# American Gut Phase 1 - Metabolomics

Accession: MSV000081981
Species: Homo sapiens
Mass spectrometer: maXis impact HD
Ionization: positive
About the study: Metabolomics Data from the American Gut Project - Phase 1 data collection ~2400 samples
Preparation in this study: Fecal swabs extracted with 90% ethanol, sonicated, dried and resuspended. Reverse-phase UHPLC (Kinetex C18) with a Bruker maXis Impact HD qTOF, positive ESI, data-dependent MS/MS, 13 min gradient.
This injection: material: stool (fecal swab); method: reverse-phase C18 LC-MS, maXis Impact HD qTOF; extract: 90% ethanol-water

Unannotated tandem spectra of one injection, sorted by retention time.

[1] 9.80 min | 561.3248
productMz = np.array([124.0915, 225.0440, 265.3238, 282.2777, 395.0907, 398.2226, 398.2511, 399.2328, 457.2797, 479.3271, 515.2861, 515.3207, 516.3221, 517.0156, 558.3124, 558.3751, 558.5352, 559.1524, 559.3836, 559.5237, 559.7098, 561.3227])
int = np.array([7, 5, 6, 10, 4, 4, 4, 4, 5, 4, 6, 5, 6, 4, 4, 7, 4, 4, 66, 19, 5, 100])

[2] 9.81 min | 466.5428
productMz = np.array([121.1029, 221.1346, 239.1499, 243.2819, 257.0405, 267.1422, 283.1620, 287.1922, 290.2216, 352.0968, 421.3528, 423.3272, 463.3099, 463.9231, 464.2850, 464.3184, 466.5375])
int = np.array([5, 13, 17, 5, 5, 12, 8, 5, 7, 4, 5, 4, 6, 4, 5, 4, 100])

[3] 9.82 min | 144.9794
productMz = np.array([86.0951, 121.9654, 123.9637, 131.9624, 144.9814])
int = np.array([7, 100, 6, 22, 38])

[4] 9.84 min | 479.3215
productMz = np.array([98.9845, 116.9895, 124.9388, 140.8999, 227.1937, 239.1468, 244.1632, 263.1944, 267.1772, 284.7729, 295.1449, 311.1309, 314.0829, 381.3251, 428.9050, 435.3592, 453.3074, 459.2693, 474.3315, 475.2673, 477.8075, 479.3264])
int = np.array([26, 7, 4, 6, 6, 9, 4, 5, 7, 5, 4, 15, 6, 7, 5, 5, 9, 5, 3, 5, 6, 100])

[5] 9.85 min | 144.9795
productMz = np.array([121.9648, 131.9636, 144.9778])
int = np.array([100, 19, 31])

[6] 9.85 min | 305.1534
productMz = np.array([113.0322, 185.2203, 213.1044, 259.1839, 265.2719, 271.0885, 299.2263, 303.0559, 303.1057, 305.1574])
int = np.array([11, 4, 6, 6, 6, 6, 8, 8, 5, 100])

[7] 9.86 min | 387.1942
productMz = np.array([93.0711, 181.8537, 215.0689, 253.1673, 341.1941, 345.9820, 347.6866, 371.2213, 385.1541, 385.2222, 385.2579, 387.1997])
int = np.array([11, 6, 7, 7, 21, 5, 4, 10, 6, 4, 47, 100])

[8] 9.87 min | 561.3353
productMz = np.array([124.0871, 178.0746, 191.9051, 222.9777, 281.2895, 282.2844, 283.2880, 310.3051, 327.3525, 373.0950, 415.0634, 469.3076, 470.3190, 473.2813, 497.0030, 514.3715, 515.3318, 543.2440, 543.5060, 558.4656, 559.3837, 559.5200])
int = np.array([5, 6, 5, 8, 6, 7, 5, 7, 8, 5, 5, 5, 7, 6, 7, 6, 5, 5, 5, 5, 100, 34])

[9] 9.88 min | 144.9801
productMz = np.array([121.9638, 131.9655, 133.9588, 144.9811])
int = np.array([100, 18, 5, 27])

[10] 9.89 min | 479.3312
productMz = np.array([90.9672, 91.9728, 98.9823, 116.9953, 124.9327, 150.1008, 303.8046, 413.0449, 419.2135, 422.2764, 435.3609, 435.8021, 476.2886, 477.2497, 477.2999])
int = np.array([40, 28, 100, 45, 61, 21, 29, 25, 46, 43, 74, 32, 24, 62, 23])

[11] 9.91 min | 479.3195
productMz = np.array([89.0602, 98.9834, 177.1148, 208.2045, 223.2189, 225.2104, 259.0000, 259.1260, 285.8097, 305.0387, 311.1435, 311.2986, 312.1409, 359.2382, 420.2531, 436.3364, 460.2836, 473.0072, 479.3245])
int = np.array([7, 18, 5, 5, 6, 6, 7, 5, 5, 5, 8, 5, 11, 10, 9, 7, 5, 5, 100])

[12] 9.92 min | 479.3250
productMz = np.array([87.0476, 98.9862, 123.1032, 124.9368, 196.0615, 228.1991, 252.0432, 265.1332, 268.1669, 341.1990, 351.9851, 415.0012, 435.3564, 439.0752, 459.2952, 476.2928, 476.3745, 477.2131, 477.2810, 479.3237])
int = np.array([9, 21, 6, 10, 6, 5, 4, 5, 6, 8, 4, 4, 7, 4, 6, 9, 6, 3, 8, 100])

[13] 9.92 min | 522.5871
productMz = np.array([110.1059, 124.9369, 155.0009, 190.9029, 200.1228, 207.1705, 216.9157, 252.2740, 257.1566, 264.2638, 268.2812, 270.3266, 282.2560, 311.2901, 329.1554, 381.0461, 453.1081, 479.3266, 481.3174, 497.2842, 507.5393, 520.3329])
int = np.array([36, 41, 64, 100, 34, 34, 39, 55, 34, 83, 53, 37, 48, 39, 34, 36, 34, 77, 53, 31, 37, 55])

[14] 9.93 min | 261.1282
productMz = np.array([176.1077, 204.0921, 259.1259, 259.1858, 261.1280])
int = np.array([6, 7, 11, 5, 100])

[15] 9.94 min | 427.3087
productMz = np.array([90.9743, 95.9566, 190.9002, 214.1618, 256.2597, 305.1473, 358.1327, 380.3076, 409.1572, 424.4433, 425.2919, 425.4542, 427.3036])
int = np.array([6, 9, 6, 8, 5, 7, 5, 5, 5, 16, 5, 8, 100])

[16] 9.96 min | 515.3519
productMz = np.array([177.1089, 190.9025, 211.0987, 217.8077, 221.1025, 256.2642, 285.1800, 372.2456, 378.9587, 388.9349, 450.3004, 467.3681, 469.3338, 473.2824, 476.9729, 479.3195, 490.8115, 507.8073, 512.3932, 513.2531, 513.3593, 515.3491])
int = np.array([5, 6, 4, 4, 6, 4, 7, 6, 6, 5, 5, 6, 6, 4, 4, 4, 4, 6, 9, 4, 8, 100])

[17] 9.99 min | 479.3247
productMz = np.array([80.9474, 98.9882, 116.9962, 124.9357, 142.9529, 195.1164, 209.0765, 236.0555, 271.2301, 283.2693, 300.2010, 311.1409, 369.3605, 393.2018, 421.1876, 435.3585, 460.2754, 477.1781, 477.2715, 479.3212])
int = np.array([7, 14, 11, 19, 11, 8, 10, 9, 7, 7, 10, 15, 6, 7, 11, 7, 17, 7, 13, 100])

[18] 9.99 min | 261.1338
productMz = np.array([194.0241, 231.0303])
int = np.array([67, 100])

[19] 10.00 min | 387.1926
productMz = np.array([122.9800, 220.0530, 231.9223, 283.1536, 314.0701, 318.9921, 323.9649, 331.1802, 339.0781, 340.2382, 341.1961, 342.1859, 346.9940, 370.3183, 371.2323, 385.2501, 387.1953])
int = np.array([7, 5, 7, 5, 7, 4, 6, 6, 5, 4, 8, 4, 5, 5, 4, 20, 100])

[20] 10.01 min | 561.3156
productMz = np.array([124.0874, 237.1419, 249.1482, 264.2510, 301.0542, 310.3116, 349.0987, 351.7294, 419.1103, 419.2139, 427.9842, 450.8553, 457.2823, 490.4754, 547.3186, 547.5187, 552.1618, 558.4009, 558.5151, 559.0945, 559.3771, 559.5189])
int = np.array([9, 7, 6, 5, 6, 26, 5, 8, 5, 6, 8, 6, 14, 5, 6, 10, 6, 7, 5, 5, 100, 58])

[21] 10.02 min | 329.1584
productMz = np.array([159.9650, 165.1142, 281.8941, 283.1538, 284.8050, 327.0387, 327.2466, 329.1569])
int = np.array([8, 10, 6, 15, 5, 5, 6, 100])

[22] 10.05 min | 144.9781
productMz = np.array([116.9728, 121.9654, 131.9594])
int = np.array([5, 100, 13])

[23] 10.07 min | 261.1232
productMz = np.array([86.0977, 91.9761, 93.9501, 102.0528, 129.8788, 133.9762, 175.0668, 242.1259, 245.1546, 256.8925, 257.9904])
int = np.array([57, 61, 87, 50, 96, 61, 59, 70, 50, 59, 100])

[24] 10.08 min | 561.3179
productMz = np.array([87.0430, 123.0395, 207.1379, 210.9542, 236.9408, 248.0980, 281.1002, 282.2783, 299.0528, 310.3232, 416.1375, 433.9621, 457.2788, 458.2736, 479.3138, 515.3262, 544.5103, 558.1230, 558.4767, 559.3814, 559.5167, 561.3236])
int = np.array([6, 5, 6, 6, 4, 5, 4, 16, 5, 6, 4, 4, 4, 5, 6, 23, 7, 5, 7, 90, 37, 100])

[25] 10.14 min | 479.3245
productMz = np.array([98.9846, 124.9351, 251.0465, 256.2553, 280.8350, 305.2647, 311.1294, 326.7683, 345.0161, 359.0575, 382.3350, 420.2578, 476.2842, 477.2510, 477.2970, 479.3236])
int = np.array([6, 9, 5, 4, 4, 5, 4, 4, 4, 6, 4, 4, 6, 5, 4, 100])

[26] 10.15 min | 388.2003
productMz = np.array([80.9461, 107.9718, 177.0090, 177.1160, 184.8879, 189.1666, 220.9583, 235.1950, 249.0527, 250.0324, 255.0450, 295.1833, 305.9824, 322.9794, 341.1989, 367.9706, 371.2114, 386.2484, 386.3000, 388.2014])
int = np.array([21, 11, 14, 25, 16, 21, 18, 17, 21, 15, 16, 16, 20, 20, 48, 12, 11, 56, 14, 100])

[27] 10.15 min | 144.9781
productMz = np.array([121.9652, 123.9605, 131.9596, 144.9793])
int = np.array([100, 6, 16, 22])

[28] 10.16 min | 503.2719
productMz = np.array([111.1077, 311.2882, 359.1976, 400.2402, 415.2239, 437.8632, 457.2826, 458.1985, 484.4207, 500.4384, 501.0825, 501.2124, 501.3409, 501.4226])
int = np.array([25, 21, 29, 57, 34, 34, 59, 32, 30, 36, 35, 25, 100, 32])

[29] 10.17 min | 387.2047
productMz = np.array([88.0420, 204.9780, 216.9202, 223.0702, 236.0159, 255.0634, 276.9338, 321.1371, 341.1175, 342.1558, 342.1900, 385.2164, 385.2532, 385.2912])
int = np.array([18, 16, 12, 19, 15, 11, 20, 14, 18, 17, 16, 15, 100, 27])

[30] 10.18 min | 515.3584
productMz = np.array([80.9396, 85.1020, 124.0536, 134.9994, 166.0871, 168.9138, 190.9069, 275.9246, 278.8997, 351.0087, 399.2487, 412.2647, 467.3744, 469.3251, 507.8228, 512.2392, 512.4972, 513.3416, 513.5274, 515.3560])
int = np.array([4, 5, 4, 4, 6, 5, 8, 7, 3, 5, 3, 5, 3, 6, 4, 3, 5, 13, 4, 100])

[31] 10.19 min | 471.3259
productMz = np.array([75.9171, 132.9829, 168.1459, 195.1298, 229.2240, 260.1267, 272.0583, 274.1796, 311.1221, 381.2649, 413.0038, 414.7971, 423.0976, 423.3286, 449.0851, 453.3339, 468.3466, 468.5227, 469.3070, 471.3307])
int = np.array([3, 10, 6, 7, 3, 3, 7, 7, 3, 5, 4, 7, 3, 8, 3, 4, 5, 8, 11, 100])

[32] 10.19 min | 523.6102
productMz = np.array([89.0572, 133.0871, 137.0850, 190.9703, 198.0201, 216.9209, 270.2673, 270.3116, 288.8369, 290.8160, 293.3677, 311.2951, 353.1938, 401.2090, 445.2677, 479.3195, 480.7409, 483.0169, 491.8615, 519.4038, 520.8268, 523.6071])
int = np.array([9, 7, 6, 6, 4, 10, 5, 7, 6, 6, 5, 8, 6, 7, 4, 14, 5, 6, 5, 6, 7, 100])

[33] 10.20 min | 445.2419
productMz = np.array([80.9453, 90.9786, 107.9663, 158.9617, 163.0169, 225.0037, 323.0467, 344.2012, 376.6981, 379.0042, 398.9658, 399.2328, 400.2388, 442.3270, 443.1827, 443.3073, 443.3362])
int = np.array([20, 20, 16, 23, 17, 22, 15, 26, 36, 20, 17, 63, 23, 18, 31, 100, 81])

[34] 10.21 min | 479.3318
productMz = np.array([82.9360, 90.9769, 98.9848, 107.9669, 182.9661, 224.0667, 242.2963, 311.1325, 311.9301, 345.0046, 436.3474, 451.4850, 460.2599, 465.3417, 476.9444, 477.4277, 477.4917, 479.3277])
int = np.array([7, 8, 10, 6, 6, 9, 11, 21, 7, 11, 5, 10, 5, 9, 5, 6, 5, 100])

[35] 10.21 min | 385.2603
productMz = np.array([80.9499, 169.9621, 261.1065, 338.3713, 339.3403, 341.1844, 342.1969, 383.1583, 383.2748, 385.2572])
int = np.array([12, 11, 15, 11, 14, 26, 12, 30, 78, 100])

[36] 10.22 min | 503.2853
productMz = np.array([153.0905, 163.0795, 165.0067, 205.1277, 233.1739, 278.0755, 349.0420, 357.1926, 384.1175, 433.0041, 455.9868, 457.2780, 458.2796, 460.2649, 500.3483, 500.3753, 501.0514, 501.2206, 501.3000, 501.3300, 501.4586, 503.2805])
int = np.array([7, 7, 5, 4, 6, 8, 8, 5, 5, 5, 5, 13, 11, 5, 6, 7, 5, 5, 11, 11, 5, 100])

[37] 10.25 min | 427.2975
productMz = np.array([113.1313, 117.0933, 145.0441, 205.1135, 296.9342, 321.0211, 383.2845, 403.0870, 425.3916, 427.3008])
int = np.array([5, 7, 8, 7, 6, 10, 9, 7, 9, 100])

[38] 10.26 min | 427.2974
productMz = np.array([90.9731, 258.9738, 310.8361, 386.1274, 405.1055, 425.1356, 425.2842, 427.2976])
int = np.array([17, 9, 6, 5, 6, 6, 6, 100])

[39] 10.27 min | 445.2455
productMz = np.array([93.0686, 107.9704, 190.8977, 293.1749, 308.9530, 354.2375, 358.1885, 399.2381, 399.2918, 442.4587, 443.0456, 443.2988, 443.3385, 443.5389, 445.2443])
int = np.array([4, 14, 4, 6, 4, 4, 4, 5, 5, 4, 5, 26, 28, 3, 100])

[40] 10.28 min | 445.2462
productMz = np.array([80.9479, 83.0838, 92.1132, 161.0811, 181.0856, 217.0679, 275.1096, 277.0682, 296.1771, 303.1054, 341.2400, 360.7293, 399.2461, 401.9953, 443.2920, 443.3341, 445.2401])
int = np.array([7, 5, 8, 5, 7, 5, 5, 4, 4, 6, 4, 4, 7, 4, 13, 10, 100])

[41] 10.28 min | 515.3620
productMz = np.array([170.9630, 170.9956, 246.8157, 281.0569, 304.9861, 395.1765, 409.7821, 469.3103, 471.7964, 480.9567, 483.2671, 506.5679, 512.2693, 512.5077, 513.3956, 515.3544])
int = np.array([6, 6, 5, 6, 6, 5, 4, 16, 8, 4, 7, 5, 6, 8, 6, 100])

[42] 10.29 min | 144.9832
productMz = np.array([121.9657, 131.9613, 144.9810])
int = np.array([100, 23, 59])

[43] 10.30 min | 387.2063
productMz = np.array([82.9472, 137.0540, 190.9028, 196.9915, 216.9194, 218.9313, 280.0855, 287.9626, 290.0986, 305.2865, 318.9955, 340.2435, 341.1948, 385.0302, 385.2503, 385.2910])
int = np.array([22, 20, 28, 10, 12, 15, 14, 13, 15, 15, 25, 12, 63, 23, 100, 39])

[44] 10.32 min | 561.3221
productMz = np.array([87.0472, 140.0796, 174.9490, 196.9064, 216.1219, 230.9309, 282.2748, 299.1450, 309.3198, 310.3049, 391.9641, 455.1172, 457.2661, 462.1208, 512.7902, 515.3205, 523.0051, 539.7935, 558.5076, 559.3845, 559.5255, 561.3251])
int = np.array([5, 4, 4, 5, 6, 4, 8, 5, 4, 6, 6, 7, 7, 5, 6, 16, 4, 4, 5, 70, 9, 100])

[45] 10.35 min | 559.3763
productMz = np.array([87.0424, 127.9685, 134.0912, 204.1260, 240.9677, 259.1132, 283.2596, 288.0067, 300.1602, 335.0644, 371.8148, 394.1872, 427.2646, 429.6687, 432.0286, 457.2761, 458.9680, 469.3148, 515.3185, 556.3993, 557.4136, 559.3819])
int = np.array([12, 6, 12, 6, 7, 6, 6, 6, 8, 9, 6, 6, 6, 8, 6, 9, 8, 6, 6, 7, 12, 100])

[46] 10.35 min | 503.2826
productMz = np.array([177.1290, 198.0916, 241.0996, 247.1674, 295.0620, 299.0946, 300.1469, 340.1753, 341.2100, 354.2329, 355.2195, 368.9926, 370.2756, 375.0987, 399.2341, 412.2687, 457.2840, 458.2880, 460.2744, 500.3676, 501.3365, 503.2778])
int = np.array([7, 6, 7, 5, 5, 8, 7, 6, 7, 6, 7, 6, 6, 5, 8, 5, 11, 9, 9, 10, 21, 100])

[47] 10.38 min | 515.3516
productMz = np.array([85.1008, 186.9922, 247.2356, 342.9768, 366.9190, 369.2225, 370.3495, 377.2297, 469.3253, 512.4921, 513.3369, 515.3575])
int = np.array([4, 3, 4, 3, 4, 3, 4, 4, 4, 3, 3, 100])

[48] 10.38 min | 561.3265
productMz = np.array([210.2246, 226.9408, 294.6945, 299.3224, 309.3330, 329.0016, 329.1933, 402.2920, 457.2694, 479.3012, 479.9864, 508.5375, 515.3222, 515.3556, 517.5178, 522.2848, 537.3627, 546.9003, 559.2604, 559.3789, 559.5195, 561.3246])
int = np.array([5, 7, 8, 4, 5, 4, 4, 5, 7, 5, 5, 7, 8, 9, 5, 6, 8, 7, 7, 90, 83, 100])

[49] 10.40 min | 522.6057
productMz = np.array([87.0442, 160.9593, 185.0202, 190.9008, 203.1721, 271.3188, 285.1723, 316.0842, 326.9168, 407.1980, 438.3570, 454.9649, 479.0298, 479.3192, 480.3333, 501.3212, 509.4086, 519.3114, 520.1149, 521.0118])
int = np.array([30, 39, 17, 45, 29, 20, 22, 24, 37, 24, 46, 21, 18, 100, 32, 24, 17, 18, 18, 23])

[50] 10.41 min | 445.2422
productMz = np.array([82.9460, 272.2304, 341.1996, 361.0068, 399.2336, 399.7011, 400.2398, 440.4740, 443.2971, 445.2410])
int = np.array([7, 9, 7, 7, 15, 5, 5, 4, 26, 100])

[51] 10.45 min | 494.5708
productMz = np.array([90.9753, 98.9813, 158.9631, 162.9964, 193.0280, 242.2831, 246.8041, 267.1598, 268.2733, 268.3054, 290.8025, 336.7781, 343.8632, 352.1300, 369.9730, 405.0438, 424.9345, 433.2190, 448.9360, 471.7975, 492.3746, 494.5668])
int = np.array([2, 3, 5, 3, 3, 2, 2, 2, 3, 2, 1, 2, 2, 3, 2, 2, 2, 2, 1, 2, 2, 100])

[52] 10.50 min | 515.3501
productMz = np.array([90.9733, 173.0586, 242.9322, 255.1043, 267.0855, 301.9089, 327.2068, 379.2397, 394.3904, 418.9515, 466.9574, 471.7926, 473.0380, 479.3252, 489.7983, 515.3531])
int = np.array([6, 7, 6, 4, 8, 6, 5, 5, 8, 8, 5, 5, 5, 9, 4, 100])

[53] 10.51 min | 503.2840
productMz = np.array([89.0583, 117.9599, 119.0885, 226.9546, 245.1669, 247.1079, 367.1566, 377.1305, 391.1324, 399.2531, 400.2432, 437.2302, 457.2896, 463.0472, 501.0086, 501.2354, 501.3025, 501.3427, 503.2843])
int = np.array([4, 5, 4, 3, 5, 4, 4, 3, 7, 5, 7, 4, 7, 5, 4, 4, 5, 4, 100])

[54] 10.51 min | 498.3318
productMz = np.array([87.0411, 199.1084, 203.1228, 223.0894, 349.2512, 369.3542, 439.2213, 456.9675, 457.0513, 457.3343, 492.5873, 495.4454, 495.5680, 495.6679, 496.3748, 496.4241, 496.5778])
int = np.array([19, 5, 11, 6, 7, 7, 6, 5, 6, 6, 9, 5, 100, 7, 10, 6, 24])

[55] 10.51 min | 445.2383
productMz = np.array([89.0566, 90.9791, 124.0518, 135.0052, 140.0681, 172.9794, 222.9548, 259.1267, 308.1063, 315.1683, 386.9708, 399.2279, 428.3087, 443.1351, 443.3019, 443.3320, 445.2407])
int = np.array([7, 6, 6, 5, 6, 7, 5, 6, 4, 4, 6, 12, 5, 5, 28, 17, 100])
